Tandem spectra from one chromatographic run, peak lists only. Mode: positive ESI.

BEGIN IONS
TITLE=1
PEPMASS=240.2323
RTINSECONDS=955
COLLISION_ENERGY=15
110.082 546
113.024 658
128.063 252
160.062 434
181.143 490
195.049 336
196.085 252
200.941 364
214.045 321
240.230 999
END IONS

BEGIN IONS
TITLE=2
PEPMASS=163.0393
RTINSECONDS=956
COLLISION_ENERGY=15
93.071 999
102.852 440
130.066 705
148.094 558
END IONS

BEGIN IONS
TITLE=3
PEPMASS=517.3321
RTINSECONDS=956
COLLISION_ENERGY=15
60.038 61
149.043 52
165.163 36
189.163 27
206.088 32
226.277 56
246.849 71
474.105 48
483.284 39
517.333 999
END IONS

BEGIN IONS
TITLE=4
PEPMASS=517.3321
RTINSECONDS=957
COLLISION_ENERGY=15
151.045 32
178.881 55
209.168 38
225.179 47
327.962 36
348.262 46
424.998 42
472.381 36
487.357 36
517.336 999
END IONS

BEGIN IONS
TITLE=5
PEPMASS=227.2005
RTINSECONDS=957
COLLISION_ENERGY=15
66.076 339
71.022 429
85.100 440
95.958 373
120.017 554
123.981 486
125.114 565
132.980 328
227.198 999
227.203 356
END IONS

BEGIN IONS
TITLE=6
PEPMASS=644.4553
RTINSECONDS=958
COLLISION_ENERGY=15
109.108 32
133.085 47
227.201 999
228.201 42
228.205 108
352.059 24
531.302 27
565.331 25
590.647 27
627.427 124
END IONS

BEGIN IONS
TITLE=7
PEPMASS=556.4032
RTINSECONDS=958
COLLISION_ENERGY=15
99.046 25
133.085 22
133.090 21
227.201 999
228.203 109
346.270 25
517.868 20
539.367 23
END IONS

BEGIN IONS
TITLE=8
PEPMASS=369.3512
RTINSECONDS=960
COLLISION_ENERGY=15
95.086 41
105.053 48
150.919 72
160.154 52
173.136 57
216.180 66
268.263 999
269.269 150
292.903 63
295.348 49
END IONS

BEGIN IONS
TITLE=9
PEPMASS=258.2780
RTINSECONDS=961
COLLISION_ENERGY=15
70.015 857
145.051 946
147.117 736
176.184 946
184.842 736
197.094 981
199.911 929
210.907 754
219.124 754
254.264 999
END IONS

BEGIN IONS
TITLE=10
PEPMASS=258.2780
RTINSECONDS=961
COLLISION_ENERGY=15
112.075 609
121.090 437
129.068 765
138.924 500
146.072 812
169.160 593
170.019 452
206.237 843
216.090 640
217.151 999
END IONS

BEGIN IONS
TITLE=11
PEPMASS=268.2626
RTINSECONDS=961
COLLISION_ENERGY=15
107.053 705
127.116 729
170.074 611
206.074 682
213.034 781
242.168 717
251.780 999
260.031 823
261.032 764
268.265 773
END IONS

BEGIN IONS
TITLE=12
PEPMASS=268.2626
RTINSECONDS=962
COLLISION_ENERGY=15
179.000 196
184.034 297
213.032 538
225.148 209
226.101 373
239.091 221
240.054 254
241.068 430
258.990 228
268.264 999
END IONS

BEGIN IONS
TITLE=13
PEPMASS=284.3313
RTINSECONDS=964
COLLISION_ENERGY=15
82.077 8
85.102 10
121.101 7
131.087 8
139.920 7
141.132 10
142.178 7
172.808 10
200.983 9
284.331 999
END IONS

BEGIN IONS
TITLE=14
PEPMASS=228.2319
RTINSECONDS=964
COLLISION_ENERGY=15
66.944 333
100.077 333
119.086 726
129.071 227
159.090 257
184.092 227
213.079 484
218.983 272
228.230 999
END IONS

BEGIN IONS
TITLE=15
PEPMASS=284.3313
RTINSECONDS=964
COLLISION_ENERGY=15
119.088 5
131.091 6
284.331 999
END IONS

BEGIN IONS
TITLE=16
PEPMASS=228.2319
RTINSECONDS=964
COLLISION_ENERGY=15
91.054 149
105.033 149
108.994 212
135.027 251
152.045 353
156.080 196
172.083 165
213.081 227
214.013 376
228.228 999
END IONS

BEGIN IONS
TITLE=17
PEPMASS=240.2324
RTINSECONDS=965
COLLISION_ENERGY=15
61.064 816
65.967 551
89.046 969
122.059 522
129.068 492
145.121 999
151.975 701
176.958 641
224.020 537
240.234 850
END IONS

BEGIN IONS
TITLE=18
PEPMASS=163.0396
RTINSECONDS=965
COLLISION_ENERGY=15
106.047 422
107.083 705
120.023 999
120.102 355
135.044 753
135.049 490
152.062 511
160.054 400
END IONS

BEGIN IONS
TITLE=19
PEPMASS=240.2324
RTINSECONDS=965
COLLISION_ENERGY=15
81.057 565
109.103 865
122.064 739
158.071 494
182.100 413
198.052 456
204.802 543
209.030 434
209.059 434
240.235 999
END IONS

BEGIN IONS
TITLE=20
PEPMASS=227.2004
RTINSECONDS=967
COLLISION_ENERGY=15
93.070 446
95.914 999
114.958 635
131.986 418
156.058 446
158.121 446
180.977 959
181.100 513
187.089 810
227.204 702
END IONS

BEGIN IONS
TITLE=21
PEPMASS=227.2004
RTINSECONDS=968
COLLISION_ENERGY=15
103.082 395
117.058 999
147.980 291
168.056 687
173.133 500
END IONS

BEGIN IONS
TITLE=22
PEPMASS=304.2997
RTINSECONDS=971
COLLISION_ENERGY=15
92.058 320
110.010 373
124.883 270
136.074 433
160.051 270
212.236 520
218.006 219
292.347 242
294.349 256
304.301 999
END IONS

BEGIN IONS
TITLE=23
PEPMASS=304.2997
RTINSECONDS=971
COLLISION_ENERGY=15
91.058 442
135.081 250
147.122 278
175.115 228
185.096 243
212.236 999
213.072 228
263.112 278
279.131 250
304.304 635
END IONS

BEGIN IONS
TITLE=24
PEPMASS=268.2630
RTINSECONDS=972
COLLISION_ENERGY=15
81.070 953
111.044 976
136.088 837
136.125 999
162.057 790
175.114 883
218.273 860
234.071 814
249.252 906
250.182 814
END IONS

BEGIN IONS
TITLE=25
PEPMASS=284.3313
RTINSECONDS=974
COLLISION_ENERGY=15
70.914 18
87.005 15
169.967 12
194.190 12
194.217 10
203.047 10
230.130 10
249.181 11
262.859 9
284.330 999
END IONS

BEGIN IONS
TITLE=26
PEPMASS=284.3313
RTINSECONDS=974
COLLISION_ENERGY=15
91.054 5
109.101 7
131.087 8
210.079 8
224.112 7
239.187 6
240.237 7
245.892 6
268.087 5
284.331 999
END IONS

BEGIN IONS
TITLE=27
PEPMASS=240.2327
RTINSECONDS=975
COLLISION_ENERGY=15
71.086 763
128.021 567
141.069 246
155.057 336
187.999 427
191.128 284
197.115 466
222.103 271
240.230 785
240.236 999
END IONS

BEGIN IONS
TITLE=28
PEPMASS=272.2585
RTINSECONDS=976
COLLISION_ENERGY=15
96.946 592
122.063 774
123.864 796
130.077 637
131.085 592
145.088 999
167.074 679
190.020 774
198.942 933
254.254 933
END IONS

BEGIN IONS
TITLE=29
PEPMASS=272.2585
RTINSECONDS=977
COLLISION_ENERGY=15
91.054 369
148.108 564
159.117 403
167.051 370
167.075 370
168.078 354
199.142 403
230.147 999
231.121 419
231.160 516
END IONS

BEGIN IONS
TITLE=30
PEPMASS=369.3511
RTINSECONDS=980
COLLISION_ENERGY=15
109.102 214
116.064 217
119.085 268
133.104 162
147.120 325
268.258 405
268.265 999
269.268 293
352.370 163
369.353 597
END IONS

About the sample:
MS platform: Waters SYNAPT G2-S
